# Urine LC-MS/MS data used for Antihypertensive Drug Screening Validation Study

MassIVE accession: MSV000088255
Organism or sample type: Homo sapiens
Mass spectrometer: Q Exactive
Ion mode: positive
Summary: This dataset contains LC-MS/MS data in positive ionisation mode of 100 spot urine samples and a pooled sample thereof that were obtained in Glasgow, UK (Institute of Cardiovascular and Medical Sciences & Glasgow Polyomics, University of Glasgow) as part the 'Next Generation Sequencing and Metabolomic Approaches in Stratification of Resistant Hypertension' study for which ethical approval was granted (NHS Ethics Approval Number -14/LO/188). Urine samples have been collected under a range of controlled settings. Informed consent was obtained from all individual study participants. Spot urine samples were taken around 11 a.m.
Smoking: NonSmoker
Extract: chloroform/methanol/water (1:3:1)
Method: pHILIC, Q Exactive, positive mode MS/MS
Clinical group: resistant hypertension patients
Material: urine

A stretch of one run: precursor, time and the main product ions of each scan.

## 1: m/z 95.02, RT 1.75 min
m_z: [53.998,54.034,67.029,68.050]
rel: [1.00,0.72,0.02,0.04]

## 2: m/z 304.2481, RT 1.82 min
m_z: [53.002,55.054,69.070,71.049,83.085,111.117,199.169]
rel: [0.06,0.11,0.76,0.02,0.03,1.00,0.13]

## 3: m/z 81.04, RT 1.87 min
m_z: [53.998,54.034]
rel: [0.36,1.00]

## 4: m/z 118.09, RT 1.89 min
m_z: [58.065,59.073,80.009,90.947]
rel: [1.00,0.62,0.14,0.15]

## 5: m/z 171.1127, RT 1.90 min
m_z: [55.054,57.058,72.045,83.085,84.081,89.071,108.081,125.108,126.092,171.114]
rel: [0.09,0.10,0.22,0.03,0.09,0.11,0.08,1.00,0.02,0.64]

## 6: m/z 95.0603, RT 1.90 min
m_z: [53.998,54.034,68.050,95.060]
rel: [1.00,0.76,0.07,0.47]

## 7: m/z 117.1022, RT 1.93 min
m_z: [59.049,72.045,74.096,88.947,100.075,117.103]
rel: [0.10,0.77,1.00,0.06,0.61,0.17]

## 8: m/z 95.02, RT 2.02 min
m_z: [53.998,54.034,68.050]
rel: [1.00,0.66,0.07]

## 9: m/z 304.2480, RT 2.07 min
m_z: [53.003,55.054,69.070,71.049,83.086,111.116,199.168]
rel: [0.05,0.10,0.77,0.02,0.03,1.00,0.11]

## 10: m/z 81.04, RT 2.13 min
m_z: [53.998,54.034]
rel: [0.34,1.00]

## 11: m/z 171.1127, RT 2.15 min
m_z: [55.054,57.057,72.045,84.080,89.071,108.081,112.076,125.108,171.114]
rel: [0.11,0.08,0.24,0.10,0.11,0.07,0.02,1.00,0.79]

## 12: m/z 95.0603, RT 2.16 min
m_z: [53.998,54.034,68.050,95.060]
rel: [1.00,0.66,0.08,0.36]

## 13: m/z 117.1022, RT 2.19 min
m_z: [72.045,74.097,100.076,104.062,117.103]
rel: [0.78,1.00,0.51,0.07,0.32]

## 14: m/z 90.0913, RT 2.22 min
m_z: [57.057,70.065,72.081,90.091]
rel: [0.03,0.12,1.00,0.68]

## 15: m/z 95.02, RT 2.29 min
m_z: [53.998,54.034,67.029,68.050]
rel: [1.00,0.80,0.02,0.04]

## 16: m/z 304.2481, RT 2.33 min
m_z: [53.002,55.054,69.070,83.085,111.116,199.168]
rel: [0.05,0.12,0.69,0.03,1.00,0.15]

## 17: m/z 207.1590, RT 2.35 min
m_z: [53.002,55.054,57.070,66.034,73.065,83.061,83.086,89.060,101.096,107.059,107.070,124.087,130.087,133.086,145.122,148.087,151.096,165.113]
rel: [0.03,0.12,0.27,0.03,0.03,0.13,0.04,1.00,0.17,0.03,0.03,0.17,0.03,0.19,0.04,0.06,0.12,0.20]

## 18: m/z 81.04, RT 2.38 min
m_z: [53.998,54.034]
rel: [0.45,1.00]

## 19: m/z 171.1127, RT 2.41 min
m_z: [55.054,57.058,72.045,83.085,84.080,89.071,108.081,112.076,114.091,125.108,126.092,154.087,171.114]
rel: [0.04,0.12,0.26,0.03,0.10,0.15,0.08,0.03,0.02,1.00,0.02,0.03,0.79]

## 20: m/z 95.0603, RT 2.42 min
m_z: [53.998,54.034,67.029,68.050,95.060]
rel: [1.00,0.68,0.03,0.04,0.32]

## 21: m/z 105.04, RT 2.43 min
m_z: [55.201,66.318,79.819,80.049,98.984]
rel: [0.68,0.68,0.64,0.68,1.00]

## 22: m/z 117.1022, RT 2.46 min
m_z: [59.049,72.045,74.096,98.033,100.075,117.103]
rel: [0.11,0.79,1.00,0.07,0.64,0.30]

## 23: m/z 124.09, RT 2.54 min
m_z: [83.060,93.073,96.044,124.087]
rel: [0.16,0.04,0.05,1.00]

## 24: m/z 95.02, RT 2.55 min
m_z: [53.998,54.034,67.029,68.050]
rel: [1.00,0.73,0.03,0.03]

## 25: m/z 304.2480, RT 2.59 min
m_z: [53.002,55.054,69.070,83.085,91.054,111.116,199.169]
rel: [0.06,0.13,0.68,0.03,0.03,1.00,0.11]

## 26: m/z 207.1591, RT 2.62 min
m_z: [53.002,55.054,57.070,73.064,83.061,83.086,89.060,101.096,107.060,107.070,124.079,124.086,133.086,148.087,151.096,165.112,199.092]
rel: [0.04,0.16,0.34,0.05,0.11,0.04,1.00,0.15,0.06,0.05,0.02,0.19,0.14,0.05,0.09,0.26,0.03]

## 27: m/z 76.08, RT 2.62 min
m_z: [58.065,59.073]
rel: [1.00,0.47]

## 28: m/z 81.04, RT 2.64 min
m_z: [53.998,54.034]
rel: [0.35,1.00]

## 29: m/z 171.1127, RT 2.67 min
m_z: [55.054,57.057,72.045,83.085,84.080,89.071,108.081,125.108,126.092,154.085,171.114]
rel: [0.08,0.09,0.21,0.03,0.08,0.11,0.08,1.00,0.04,0.06,0.70]

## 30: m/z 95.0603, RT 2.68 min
m_z: [53.998,54.034,67.029,68.050,95.060]
rel: [1.00,0.64,0.03,0.04,0.31]

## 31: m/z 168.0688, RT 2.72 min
m_z: [58.065,89.060,95.060,123.011,151.096,168.068]
rel: [0.14,0.10,0.10,0.19,0.08,1.00]

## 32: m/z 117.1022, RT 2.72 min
m_z: [59.049,72.045,72.980,74.097,98.988,100.076,117.103]
rel: [0.07,0.74,0.06,1.00,0.06,0.71,0.15]

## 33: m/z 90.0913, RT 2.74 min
m_z: [56.050,60.920,70.065,72.081,90.091]
rel: [0.03,0.03,0.12,1.00,0.56]

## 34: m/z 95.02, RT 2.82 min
m_z: [53.998,54.034,67.029,68.050]
rel: [1.00,0.78,0.03,0.03]

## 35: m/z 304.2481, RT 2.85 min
m_z: [53.002,55.055,69.070,83.085,91.054,111.116,199.168]
rel: [0.06,0.12,0.77,0.03,0.04,1.00,0.13]

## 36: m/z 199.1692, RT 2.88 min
m_z: [53.002,55.054,69.070,74.096,111.117,158.153]
rel: [0.10,0.16,1.00,0.02,0.69,0.11]

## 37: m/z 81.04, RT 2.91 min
m_z: [53.998,54.034]
rel: [0.38,1.00]

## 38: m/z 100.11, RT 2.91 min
m_z: [55.054,58.029,83.086,100.112]
rel: [0.78,0.19,1.00,0.20]

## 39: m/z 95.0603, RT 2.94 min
m_z: [53.998,54.034,68.049,95.060]
rel: [1.00,0.70,0.02,0.28]

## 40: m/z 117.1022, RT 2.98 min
m_z: [59.049,72.045,74.096,77.931,100.075,104.127,117.103]
rel: [0.06,0.56,1.00,0.06,0.55,0.07,0.23]

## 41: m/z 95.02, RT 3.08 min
m_z: [53.998,54.034,67.029,68.050]
rel: [1.00,0.73,0.03,0.03]

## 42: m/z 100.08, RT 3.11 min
m_z: [55.054,58.029,83.086,84.990]
rel: [1.00,0.20,0.96,0.12]

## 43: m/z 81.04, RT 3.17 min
m_z: [53.998,54.034]
rel: [0.40,1.00]

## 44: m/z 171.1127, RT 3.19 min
m_z: [55.054,57.057,72.045,83.085,84.080,89.071,98.096,108.081,112.076,125.108,126.092,171.114]
rel: [0.10,0.07,0.27,0.04,0.06,0.15,0.02,0.10,0.03,1.00,0.03,0.87]

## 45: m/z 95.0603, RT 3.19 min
m_z: [53.998,54.034,68.050,95.060]
rel: [1.00,0.80,0.02,0.24]

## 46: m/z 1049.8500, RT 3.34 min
m_z: [73.028,89.005,91.002,105.001,115.022,117.017,143.016,144.019,145.011,146.015,161.027,163.022,329.212,330.218,331.215]
rel: [0.06,0.42,0.13,0.03,0.16,0.06,1.00,0.26,0.35,0.02,0.07,0.02,0.14,0.12,0.11]

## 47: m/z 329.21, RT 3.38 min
m_z: [55.018,57.070,89.005,98.984,115.021,143.016,148.992,176.989,191.881,211.815,213.264,229.836,282.807,314.212]
rel: [1.00,0.04,0.30,0.66,0.18,0.31,0.04,0.04,0.08,0.04,0.04,0.04,0.05,0.05]

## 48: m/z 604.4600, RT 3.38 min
m_z: [55.018,67.016,68.058,89.005,115.021,129.889,132.094,143.016,235.186,278.222]
rel: [0.78,0.06,0.06,0.24,0.10,0.08,0.06,1.00,0.06,0.06]

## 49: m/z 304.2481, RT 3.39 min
m_z: [53.002,55.054,69.070,91.054,111.117,199.169]
rel: [0.07,0.12,0.74,0.03,1.00,0.13]

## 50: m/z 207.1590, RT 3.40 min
m_z: [55.052,55.054,57.070,59.049,73.064,83.060,83.085,89.060,101.096,107.070,124.087,130.087,133.086,145.122,151.096,165.113,166.098]
rel: [0.02,0.15,0.35,0.04,0.03,0.11,0.05,1.00,0.12,0.04,0.15,0.02,0.16,0.05,0.13,0.18,0.05]

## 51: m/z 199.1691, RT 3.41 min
m_z: [53.003,55.055,57.070,69.070,74.096,111.116,155.969,158.153]
rel: [0.05,0.14,0.02,1.00,0.03,0.63,0.02,0.04]

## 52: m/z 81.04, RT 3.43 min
m_z: [53.998,54.034]
rel: [0.39,1.00]

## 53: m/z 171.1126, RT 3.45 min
m_z: [55.054,57.057,72.045,83.085,84.081,89.071,108.081,110.083,112.076,125.108,171.113]
rel: [0.10,0.10,0.29,0.04,0.05,0.16,0.09,0.02,0.03,1.00,0.85]

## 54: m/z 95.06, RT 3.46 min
m_z: [53.998,54.034,95.060]
rel: [1.00,0.79,0.15]

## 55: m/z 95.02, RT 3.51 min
m_z: [53.998,54.034]
rel: [1.00,0.77]

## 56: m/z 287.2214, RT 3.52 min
m_z: [53.003,55.054,69.070,98.014,111.116,140.854,277.235]
rel: [0.06,0.15,0.83,0.02,1.00,0.03,0.03]

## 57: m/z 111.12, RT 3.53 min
m_z: [53.002,55.055,69.070,83.061]
rel: [0.12,0.28,1.00,0.05]

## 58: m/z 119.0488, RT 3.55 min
m_z: [65.039,78.997,91.054,92.886,119.049]
rel: [0.34,0.05,1.00,0.05,0.45]

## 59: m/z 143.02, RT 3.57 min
m_z: [88.023,90.087,101.071,103.054,115.054,120.156,128.062]
rel: [0.04,0.03,0.12,0.04,0.03,0.03,1.00]

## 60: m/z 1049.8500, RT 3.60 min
m_z: [73.028,89.006,91.002,105.001,115.022,132.936,143.016,144.020,145.011,161.027,329.213,330.219,331.217,332.220,350.349,449.058,535.175,667.510]
rel: [0.04,0.36,0.12,0.05,0.13,0.03,1.00,0.20,0.31,0.09,0.18,0.13,0.13,0.04,0.03,0.03,0.03,0.03]

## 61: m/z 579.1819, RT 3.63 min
m_z: [152.062,153.070,167.074,168.080,180.081,181.090,182.097,184.075,198.091,208.076,210.091,212.070,226.085,240.102,242.080,317.089,331.091,538.395]
rel: [0.06,0.05,0.07,0.36,0.07,0.04,0.06,0.04,0.04,0.04,0.17,0.07,0.25,0.05,0.05,0.15,1.00,0.04]

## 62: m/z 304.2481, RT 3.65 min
m_z: [53.002,55.054,69.070,71.049,83.085,111.116,199.168]
rel: [0.06,0.12,0.77,0.02,0.03,1.00,0.13]

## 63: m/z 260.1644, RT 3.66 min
m_z: [83.049,94.065,95.049,111.044,111.081,113.059,114.065,139.075,141.054,146.060,152.988,158.097,183.101,186.091,204.102,224.201,225.111,260.167]
rel: [0.02,0.48,0.03,1.00,0.10,0.12,0.02,0.09,0.22,0.14,0.02,0.03,0.06,0.14,0.17,0.02,0.02,0.11]

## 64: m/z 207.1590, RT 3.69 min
m_z: [55.054,57.070,71.049,83.060,89.060,91.054,101.096,105.070,107.070,111.044,119.049,124.087,133.086,143.086,145.122,148.087,151.098,165.113]
rel: [0.15,0.30,0.06,0.14,1.00,0.09,0.17,0.16,0.04,0.06,0.14,0.19,0.14,0.06,0.04,0.05,0.12,0.15]

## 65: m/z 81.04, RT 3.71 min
m_z: [53.998,54.034]
rel: [0.33,1.00]

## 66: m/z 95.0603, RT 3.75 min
m_z: [53.998,54.034,67.029,67.054,95.060]
rel: [1.00,0.71,0.02,0.08,0.17]

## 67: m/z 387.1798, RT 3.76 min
m_z: [53.039,65.039,69.034,79.054,91.054,93.070,95.049,103.055,105.070,119.049,121.065]
rel: [0.08,0.02,0.06,0.12,0.12,0.10,0.02,0.08,1.00,0.15,0.10]

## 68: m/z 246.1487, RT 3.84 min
m_z: [94.065,111.044,146.060,158.096,186.091,204.102,246.149]
rel: [0.36,1.00,0.24,0.07,0.15,0.18,0.20]

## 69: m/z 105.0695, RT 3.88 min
m_z: [53.039,79.055,103.055,105.070]
rel: [0.19,0.20,0.18,1.00]

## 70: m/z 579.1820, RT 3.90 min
m_z: [115.054,141.070,152.062,153.070,167.073,168.080,181.090,182.097,196.075,198.091,210.091,212.073,226.085,240.102,242.079,317.089,331.091,538.395]
rel: [0.03,0.02,0.06,0.03,0.10,0.32,0.03,0.08,0.03,0.05,0.20,0.06,0.25,0.07,0.05,0.14,1.00,0.03]

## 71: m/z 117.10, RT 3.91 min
m_z: [59.049,72.045,74.096,100.076,117.103]
rel: [0.08,0.69,1.00,0.61,0.32]

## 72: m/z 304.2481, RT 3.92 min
m_z: [53.002,55.054,69.070,71.049,83.085,111.116,199.169]
rel: [0.05,0.13,0.69,0.02,0.03,1.00,0.12]

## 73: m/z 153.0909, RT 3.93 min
m_z: [53.039,55.054,65.039,67.054,91.054,93.070,95.050,97.997,107.086,108.856,110.060,111.081,153.090]
rel: [0.05,0.05,0.02,0.03,0.13,0.23,0.16,0.02,0.03,0.02,0.09,1.00,0.12]

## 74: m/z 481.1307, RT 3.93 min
m_z: [72.984,116.956,130.066,144.952,208.850,224.961,225.044,231.114,251.064,367.011,369.161,436.070]
rel: [0.12,0.02,0.03,1.00,0.03,0.03,0.03,0.06,0.03,0.02,0.03,0.36]
